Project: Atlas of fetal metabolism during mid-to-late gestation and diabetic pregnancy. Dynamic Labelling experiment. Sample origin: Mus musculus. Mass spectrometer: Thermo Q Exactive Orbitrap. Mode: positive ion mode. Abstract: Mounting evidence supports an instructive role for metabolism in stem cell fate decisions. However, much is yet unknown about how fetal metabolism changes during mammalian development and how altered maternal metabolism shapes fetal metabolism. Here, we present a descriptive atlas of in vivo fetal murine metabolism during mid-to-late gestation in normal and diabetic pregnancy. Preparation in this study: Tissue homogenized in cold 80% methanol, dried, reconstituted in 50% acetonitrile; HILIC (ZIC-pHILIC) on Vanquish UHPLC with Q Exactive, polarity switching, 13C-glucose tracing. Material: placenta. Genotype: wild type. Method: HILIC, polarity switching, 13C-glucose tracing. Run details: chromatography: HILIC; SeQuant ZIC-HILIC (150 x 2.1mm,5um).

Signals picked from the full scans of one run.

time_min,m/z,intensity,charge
21.61,171.1010,3.2e3,-
21.61,200.1279,3.2e3,-
21.61,285.1798,2.5e3,-
21.67,219.9824,2.2e4,-
21.67,234.1330,4.5e3,-
21.67,149.0958,3.2e3,-
21.67,206.0666,2.8e3,-
21.67,145.0969,2.7e3,-
21.73,196.9666,3.3e4,-
21.73,278.9274,9.0e3,-
21.73,212.1143,5.8e3,-
21.73,83.0859,3.4e3,-
21.73,132.0766,3.3e3,-
21.73,112.1162,3.0e3,-
21.73,516.8583,2.7e3,-
21.78,120.0236,9.6e4,-
21.78,95.0607,6.1e4,-
21.78,195.9824,6.6e3,-
21.78,137.0247,4.5e3,-
21.78,181.9383,3.2e3,-
21.78,136.1119,2.8e3,-
21.78,656.8067,2.6e3,-
21.83,242.1574,5.4e3,-
21.83,353.9331,5.0e3,-
21.83,222.9457,5.0e3,-
21.83,476.8365,4.9e3,-
21.89,193.0944,7.5e4,-
21.89,212.1030,3.3e4,-
21.89,393.9049,5.1e3,-
21.89,298.9589,3.5e3,-
21.89,317.1711,3.0e3,-
21.89,216.0946,2.8e3,-
21.94,312.9435,9.4e3,-
21.94,88.0397,5.8e3,-
21.94,379.8990,4.9e3,-
21.94,269.0041,3.8e3,-
21.94,124.0968,3.7e3,-
21.94,276.9324,3.4e3,-
21.94,322.9215,3.1e3,-
21.94,493.8637,3.0e3,-
